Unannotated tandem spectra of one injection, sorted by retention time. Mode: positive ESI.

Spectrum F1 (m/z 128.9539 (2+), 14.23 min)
minor, ≤ 5 % at m/z 54.125, 70.769, 71.833, 71.887, 78.150, 78.161, 78.175, 78.308, 78.325, 81.643, 81.677, 81.778, 85.393, 85.538, 107.877, 121.782.
major, > 20 % at m/z 62.983, 128.954.

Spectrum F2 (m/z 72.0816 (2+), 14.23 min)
minor, ≤ 5 % at m/z 54.125, 66.384, 66.388, 66.409, 69.125, 69.243, 75.101, 75.130, 75.155, 77.939, 78.457, 81.982.
major, > 20 % at m/z 72.082.

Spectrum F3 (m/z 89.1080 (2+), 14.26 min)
major, > 20 % at m/z 72.082.

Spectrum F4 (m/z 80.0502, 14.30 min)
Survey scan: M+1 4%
minor, ≤ 5 % at m/z 53.039.
major, > 20 % at m/z 80.050.

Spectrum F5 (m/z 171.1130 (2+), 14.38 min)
minor, ≤ 5 % at m/z 54.128, 69.203, 75.011, 78.340, 81.831, 85.622, 89.675, 93.958, 98.619, 103.484, 107.881, 108.080.
moderate, 5–20 % at m/z 72.045, 83.061, 89.071, 125.108, 127.087.
major, > 20 % at m/z 171.113.

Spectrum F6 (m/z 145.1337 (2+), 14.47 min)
minor, ≤ 5 % at m/z 69.071, 72.580, 72.605, 78.762, 78.883, 79.000, 79.035, 79.063, 90.335, 96.222, 131.929.
moderate, 5–20 % at m/z 62.930, 86.061, 121.966.
major, > 20 % at m/z 72.082, 86.097, 128.107, 145.134.

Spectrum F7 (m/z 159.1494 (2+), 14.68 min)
minor, ≤ 5 % at m/z 57.034, 78.406.
moderate, 5–20 % at m/z 69.071, 86.061.
major, > 20 % at m/z 86.097, 100.076, 142.123, 159.149.

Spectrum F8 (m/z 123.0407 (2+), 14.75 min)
moderate, 5–20 % at m/z 72.564, 72.700, 75.680, 75.785, 77.946, 79.007, 79.119, 79.138, 79.154, 80.050, 82.014, 82.691, 86.369, 86.412, 94.943, 107.883.
major, > 20 % at m/z 100.025, 118.035.

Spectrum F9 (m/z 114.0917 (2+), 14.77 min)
minor, ≤ 5 % at m/z 64.414, 66.612, 68.050, 69.345, 69.377, 75.390, 75.439, 75.511, 75.537, 78.678, 78.703, 78.755, 90.061, 96.081, 97.065.
moderate, 5–20 % at m/z 69.071, 79.055.
major, > 20 % at m/z 114.092.

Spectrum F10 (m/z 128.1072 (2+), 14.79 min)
minor, ≤ 5 % at m/z 74.999, 77.939, 78.519, 81.811, 81.936, 85.698, 89.601, 93.911, 96.221, 98.678, 107.875, 121.780.
moderate, 5–20 % at m/z 60.045, 82.066.
major, > 20 % at m/z 69.071, 72.045, 86.097, 128.107.

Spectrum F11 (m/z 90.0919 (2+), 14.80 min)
minor, ≤ 5 % at m/z 66.566, 72.163, 75.262, 75.306, 75.335, 78.579, 78.618, 94.312.
moderate, 5–20 % at m/z 69.247, 69.287, 72.158, 72.206, 78.569, 78.623, 107.880.
major, > 20 % at m/z 72.082, 73.085, 90.092.

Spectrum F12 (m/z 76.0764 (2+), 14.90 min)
moderate, 5–20 % at m/z 76.076.
major, > 20 % at m/z 58.066.

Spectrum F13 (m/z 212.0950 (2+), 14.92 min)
minor, ≤ 5 % at m/z 58.066, 59.050, 72.082, 88.077, 90.092, 123.011, 168.069.
major, > 20 % at m/z 212.095.

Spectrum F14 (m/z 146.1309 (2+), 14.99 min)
minor, ≤ 5 % at m/z 60.045, 128.108.
moderate, 5–20 % at m/z 69.071, 70.074, 72.045, 73.049.
major, > 20 % at m/z 86.097, 87.100, 129.111.

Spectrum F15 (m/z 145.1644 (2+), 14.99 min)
moderate, 5–20 % at m/z 60.045, 69.071, 72.045.
major, > 20 % at m/z 86.097, 128.107.

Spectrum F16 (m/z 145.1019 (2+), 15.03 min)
moderate, 5–20 % at m/z 60.045, 69.071, 72.045.
major, > 20 % at m/z 86.097, 128.107.

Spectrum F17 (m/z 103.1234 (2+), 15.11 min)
moderate, 5–20 % at m/z 69.071.
major, > 20 % at m/z 86.097.

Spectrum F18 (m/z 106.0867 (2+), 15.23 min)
minor, ≤ 5 % at m/z 79.231, 86.357, 107.875.
moderate, 5–20 % at m/z 60.045.
major, > 20 % at m/z 70.066, 71.050, 88.076, 106.087.

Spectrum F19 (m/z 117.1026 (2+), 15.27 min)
moderate, 5–20 % at m/z 72.045.
major, > 20 % at m/z 100.076.

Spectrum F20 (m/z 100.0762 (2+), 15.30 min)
minor, ≤ 5 % at m/z 55.055, 56.050, 58.066, 64.416, 66.949, 72.618, 72.643, 72.734, 75.742, 75.797, 75.867, 77.942, 79.092, 79.200, 83.086, 86.611.
moderate, 5–20 % at m/z 72.045.
major, > 20 % at m/z 100.076.

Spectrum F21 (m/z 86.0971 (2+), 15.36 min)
moderate, 5–20 % at m/z 69.071.
major, > 20 % at m/z 86.097.

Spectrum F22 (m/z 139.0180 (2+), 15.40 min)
major, > 20 % at m/z 56.966, 70.690, 75.749, 75.777, 75.781, 75.787, 79.074, 79.078, 79.103, 79.148, 79.166, 79.183, 82.654, 86.385, 86.434, 99.571, 136.627, 154.324.

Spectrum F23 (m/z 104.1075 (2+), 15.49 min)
minor, ≤ 5 % at m/z 58.066, 86.061, 86.097.
moderate, 5–20 % at m/z 87.100.
major, > 20 % at m/z 60.082, 104.107.

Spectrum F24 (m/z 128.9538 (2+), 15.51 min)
minor, ≤ 5 % at m/z 58.933, 70.692, 72.667, 75.661, 75.725, 75.821, 79.033, 79.114, 79.120, 79.158, 86.361, 86.401, 86.464, 90.550, 94.911, 96.217.
major, > 20 % at m/z 62.983, 128.954.

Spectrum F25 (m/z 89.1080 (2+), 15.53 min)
major, > 20 % at m/z 72.082.

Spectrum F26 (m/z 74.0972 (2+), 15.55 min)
minor, ≤ 5 % at m/z 54.125, 56.050, 64.134, 66.722, 66.740, 69.573, 69.629, 72.478, 72.501, 78.770, 78.870, 78.947, 82.572, 86.149, 86.232, 86.358, 86.369.
major, > 20 % at m/z 74.097.

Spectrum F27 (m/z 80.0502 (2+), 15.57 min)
minor, ≤ 5 % at m/z 53.039.
major, > 20 % at m/z 80.050.

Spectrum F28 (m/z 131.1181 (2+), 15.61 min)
minor, ≤ 5 % at m/z 69.473, 72.232, 72.376, 75.404, 75.515, 78.645, 78.672, 78.833, 78.838, 85.983, 86.076, 86.354.
moderate, 5–20 % at m/z 72.045, 75.363, 107.870.
major, > 20 % at m/z 72.082, 114.092, 131.118.

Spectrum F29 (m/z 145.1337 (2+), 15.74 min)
moderate, 5–20 % at m/z 60.045, 69.071, 72.045.
major, > 20 % at m/z 86.097, 128.107, 145.134.

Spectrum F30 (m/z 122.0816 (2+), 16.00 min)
minor, ≤ 5 % at m/z 68.539, 85.901, 89.418, 89.738, 94.106, 103.711.
moderate, 5–20 % at m/z 58.066, 61.029, 81.046, 85.687, 87.045, 96.215, 107.867.
major, > 20 % at m/z 68.050, 69.034, 86.061, 104.071, 122.081.

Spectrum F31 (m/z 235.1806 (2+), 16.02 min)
moderate, 5–20 % at m/z 58.066.
major, > 20 % at m/z 86.097, 235.181.

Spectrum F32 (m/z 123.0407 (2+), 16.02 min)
moderate, 5–20 % at m/z 64.412, 74.979, 75.213, 75.491, 78.479, 78.810, 78.817, 80.050, 82.014, 82.066, 82.102, 82.253, 86.040, 95.061, 107.873, 108.069.
major, > 20 % at m/z 100.025, 118.035.

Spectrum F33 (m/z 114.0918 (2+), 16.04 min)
minor, ≤ 5 % at m/z 58.930, 64.409, 69.071, 69.273, 72.187, 75.289, 75.331, 77.937, 78.551, 78.790, 83.086, 85.910, 96.216, 97.065, 131.917.
moderate, 5–20 % at m/z 79.055, 96.081.
major, > 20 % at m/z 114.092.

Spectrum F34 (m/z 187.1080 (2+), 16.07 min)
minor, ≤ 5 % at m/z 58.936, 75.687, 75.726, 78.893, 79.002, 79.023, 82.485, 86.254, 86.343, 86.359, 88.022, 107.878, 128.954, 143.082, 184.484.
moderate, 5–20 % at m/z 81.045, 125.071.
major, > 20 % at m/z 187.108.

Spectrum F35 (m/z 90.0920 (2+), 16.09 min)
moderate, 5–20 % at m/z 57.058, 73.085.
major, > 20 % at m/z 55.055, 72.082, 73.066, 90.092.

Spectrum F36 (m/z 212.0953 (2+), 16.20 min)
minor, ≤ 5 % at m/z 59.050, 72.082, 88.077, 90.092, 123.011, 168.069.
moderate, 5–20 % at m/z 58.066.
major, > 20 % at m/z 212.095.

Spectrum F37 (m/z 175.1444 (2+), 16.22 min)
minor, ≤ 5 % at m/z 67.055, 184.475.
moderate, 5–20 % at m/z 130.122.
major, > 20 % at m/z 84.081, 130.086, 175.144.

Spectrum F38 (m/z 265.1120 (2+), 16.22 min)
moderate, 5–20 % at m/z 81.045, 265.112.
major, > 20 % at m/z 122.072, 144.048.

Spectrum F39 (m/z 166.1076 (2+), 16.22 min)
minor, ≤ 5 % at m/z 71.050, 75.318, 75.337, 78.608, 131.071, 131.103, 152.917.
moderate, 5–20 % at m/z 56.050, 85.066, 95.050, 102.023, 113.060, 120.081, 130.086, 143.030.
major, > 20 % at m/z 67.055, 148.097, 166.108.

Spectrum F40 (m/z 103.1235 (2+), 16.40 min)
moderate, 5–20 % at m/z 69.071.
major, > 20 % at m/z 86.097.

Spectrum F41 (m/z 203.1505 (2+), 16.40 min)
minor, ≤ 5 % at m/z 72.274, 72.326, 75.410, 78.569, 78.647, 82.211, 96.218, 115.087, 121.775.
moderate, 5–20 % at m/z 88.088, 116.071, 133.098, 153.572, 158.129, 172.108.
major, > 20 % at m/z 70.066, 71.061, 203.151.

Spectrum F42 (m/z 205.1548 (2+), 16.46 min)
minor, ≤ 5 % at m/z 67.055.
moderate, 5–20 % at m/z 72.082, 160.134.
major, > 20 % at m/z 84.081, 130.086, 205.155.

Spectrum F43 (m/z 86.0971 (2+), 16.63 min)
moderate, 5–20 % at m/z 69.071.
major, > 20 % at m/z 86.097.

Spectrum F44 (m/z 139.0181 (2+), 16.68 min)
moderate, 5–20 % at m/z 54.125, 69.588, 69.612, 72.521, 78.961, 79.077, 79.098, 86.325, 96.218, 104.452, 121.776.
major, > 20 % at m/z 56.966, 75.638, 78.984, 82.570, 86.359, 122.070, 154.076.

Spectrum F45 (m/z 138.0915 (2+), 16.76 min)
moderate, 5–20 % at m/z 63.725, 75.033, 75.121, 77.935, 78.383, 78.422, 78.497, 78.504, 81.870, 85.672, 85.717, 85.795, 91.055, 93.070, 94.115, 96.213, 138.091.
major, > 20 % at m/z 121.065.

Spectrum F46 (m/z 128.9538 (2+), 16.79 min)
minor, ≤ 5 % at m/z 69.380, 72.383, 75.348, 78.657, 78.719, 78.738, 78.817, 79.720, 82.130, 86.065, 86.358, 88.992, 90.280, 94.269.
moderate, 5–20 % at m/z 84.081, 111.092.
major, > 20 % at m/z 62.982, 128.954.

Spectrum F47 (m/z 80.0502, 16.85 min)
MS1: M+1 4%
minor, ≤ 5 % at m/z 53.039.
major, > 20 % at m/z 80.050.

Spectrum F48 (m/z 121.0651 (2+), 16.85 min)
minor, ≤ 5 % at m/z 53.039, 77.040, 78.674, 78.681, 82.273, 85.955, 107.875.
moderate, 5–20 % at m/z 95.050, 105.045.
major, > 20 % at m/z 91.055, 93.070, 103.055, 121.065.

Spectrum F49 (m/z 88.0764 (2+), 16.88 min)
major, > 20 % at m/z 70.066, 88.076.

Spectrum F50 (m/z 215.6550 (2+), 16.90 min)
minor, ≤ 5 % at m/z 55.019, 59.074, 72.698, 75.628, 78.949, 82.066, 84.045, 86.358, 130.086, 154.114, 163.608, 177.605, 189.159, 260.161.
moderate, 5–20 % at m/z 58.066, 60.082, 84.082.
major, > 20 % at m/z 215.655.

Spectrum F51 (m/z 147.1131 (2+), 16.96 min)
moderate, 5–20 % at m/z 69.584, 72.646, 75.609, 75.794, 77.939, 78.946, 78.951, 82.502, 86.287, 86.360, 107.874, 121.783, 123.965, 129.102, 147.114.
major, > 20 % at m/z 84.081, 86.097, 130.087.

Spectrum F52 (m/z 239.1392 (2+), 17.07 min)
minor, ≤ 5 % at m/z 67.055.
moderate, 5–20 % at m/z 85.085, 193.108.
major, > 20 % at m/z 84.082, 110.061, 130.086, 239.139.

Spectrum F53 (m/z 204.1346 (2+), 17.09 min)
moderate, 5–20 % at m/z 204.135.
major, > 20 % at m/z 70.066, 112.087.

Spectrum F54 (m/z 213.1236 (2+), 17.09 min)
minor, ≤ 5 % at m/z 72.240, 75.346, 78.639, 78.658, 82.193, 85.971, 94.348, 96.219, 107.875, 109.077, 122.083, 131.605, 153.102.
moderate, 5–20 % at m/z 108.069.
major, > 20 % at m/z 123.092, 213.123.

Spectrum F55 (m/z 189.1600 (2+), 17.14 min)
minor, ≤ 5 % at m/z 56.050.
moderate, 5–20 % at m/z 67.055.
major, > 20 % at m/z 60.082, 84.081, 130.086, 189.160.

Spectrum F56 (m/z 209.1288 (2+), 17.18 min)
minor, ≤ 5 % at m/z 56.051.
major, > 20 % at m/z 80.050, 84.081, 130.086, 209.129.

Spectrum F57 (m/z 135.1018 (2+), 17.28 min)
major, > 20 % at m/z 54.123, 73.066, 75.646, 75.871, 78.869, 78.884, 78.889, 78.894, 78.971, 79.158, 82.714, 86.192, 86.282, 86.359, 96.217, 107.872, 132.076, 154.034.

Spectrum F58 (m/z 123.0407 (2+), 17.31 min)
moderate, 5–20 % at m/z 70.699, 72.255, 72.262, 72.266, 75.372, 78.687, 80.050, 85.986, 86.002, 94.387, 97.744, 99.864, 109.471, 131.644, 138.571.
major, > 20 % at m/z 82.014, 100.025, 118.035.

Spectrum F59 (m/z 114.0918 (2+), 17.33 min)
minor, ≤ 5 % at m/z 55.055, 68.050, 72.063, 72.081, 75.079, 75.185, 78.358, 78.451, 78.469, 78.489, 81.876, 85.767, 97.065, 121.785.
moderate, 5–20 % at m/z 69.071, 79.055, 96.081.
major, > 20 % at m/z 114.092.

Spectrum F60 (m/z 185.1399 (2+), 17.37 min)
moderate, 5–20 % at m/z 97.077, 114.066.
major, > 20 % at m/z 72.082, 168.113, 185.140.

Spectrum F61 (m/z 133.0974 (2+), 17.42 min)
minor, ≤ 5 % at m/z 72.541, 75.628, 78.979, 78.984, 79.086, 86.320, 90.380, 99.410.
moderate, 5–20 % at m/z 75.655, 75.660.
major, > 20 % at m/z 70.066, 116.071.

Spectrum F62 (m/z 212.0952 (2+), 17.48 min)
minor, ≤ 5 % at m/z 59.050, 72.082, 90.092, 123.011, 168.069.
moderate, 5–20 % at m/z 58.066.
major, > 20 % at m/z 212.095.

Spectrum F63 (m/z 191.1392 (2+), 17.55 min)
minor, ≤ 5 % at m/z 67.055.
major, > 20 % at m/z 84.082, 130.087, 191.139.

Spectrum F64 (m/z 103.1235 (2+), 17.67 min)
moderate, 5–20 % at m/z 69.071.
major, > 20 % at m/z 86.097.

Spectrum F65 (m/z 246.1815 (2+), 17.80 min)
minor, ≤ 5 % at m/z 58.066, 75.701, 79.030, 96.222, 101.024, 112.040, 140.071, 154.056.
moderate, 5–20 % at m/z 84.045, 175.108.
major, > 20 % at m/z 72.082, 158.081, 229.155, 246.181.

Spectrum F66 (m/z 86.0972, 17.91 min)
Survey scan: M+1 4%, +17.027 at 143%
moderate, 5–20 % at m/z 69.071.
major, > 20 % at m/z 86.097.

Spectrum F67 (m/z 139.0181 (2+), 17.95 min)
moderate, 5–20 % at m/z 70.695, 78.851, 82.185, 82.420, 90.146, 121.779.
major, > 20 % at m/z 56.966, 58.936, 64.414, 75.450, 78.559, 78.609, 78.766, 82.084, 96.224, 107.879, 153.886, 159.065.

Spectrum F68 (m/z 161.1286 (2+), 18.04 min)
moderate, 5–20 % at m/z 84.081, 161.128.
major, > 20 % at m/z 70.066, 72.082, 130.087, 144.102.

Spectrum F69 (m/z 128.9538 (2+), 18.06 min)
minor, ≤ 5 % at m/z 64.410, 72.526, 72.538, 75.645, 77.937, 78.957, 78.961, 78.970, 78.980, 79.057, 82.529, 86.324, 99.545, 107.870, 132.132, 136.421.
moderate, 5–20 % at m/z 62.983.
major, > 20 % at m/z 128.954.

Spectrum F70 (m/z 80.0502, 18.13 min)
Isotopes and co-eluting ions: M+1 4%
minor, ≤ 5 % at m/z 53.039.
major, > 20 % at m/z 80.050.

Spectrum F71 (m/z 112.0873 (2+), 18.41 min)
moderate, 5–20 % at m/z 68.050, 83.061.
major, > 20 % at m/z 95.061, 112.087.

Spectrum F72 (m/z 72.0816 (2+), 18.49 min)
minor, ≤ 5 % at m/z 78.267, 81.782, 85.525.
major, > 20 % at m/z 72.082.

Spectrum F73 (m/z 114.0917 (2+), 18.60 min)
minor, ≤ 5 % at m/z 54.121, 55.055, 66.336, 70.334, 77.935, 78.124, 78.168, 78.387, 89.732, 94.024, 96.081, 96.217, 97.066, 107.870.
moderate, 5–20 % at m/z 69.071, 79.055.
major, > 20 % at m/z 114.092.

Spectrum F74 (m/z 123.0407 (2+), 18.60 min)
moderate, 5–20 % at m/z 70.693, 74.664, 74.695, 74.749, 77.978, 78.028, 78.035, 78.070, 81.542, 81.581, 85.292, 89.306, 96.220, 107.874.
major, > 20 % at m/z 80.050, 82.015, 100.025, 118.036.

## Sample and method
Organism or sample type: Homo sapiens
MS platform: Thermo Q Exactive HF hybrid Orbitrap
Preparation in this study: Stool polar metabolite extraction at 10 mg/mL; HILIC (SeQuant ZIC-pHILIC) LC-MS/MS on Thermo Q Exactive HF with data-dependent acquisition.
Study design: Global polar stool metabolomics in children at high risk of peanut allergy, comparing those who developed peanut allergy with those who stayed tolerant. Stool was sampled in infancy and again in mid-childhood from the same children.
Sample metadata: material: feces; clinical group: not peanut allergic (tolerant); allergic infant: Tolerant 8 yrs; chromatography: HILIC; SeQuant ZIC-pHILIC (150 x 2.1 mm,5um)
Study: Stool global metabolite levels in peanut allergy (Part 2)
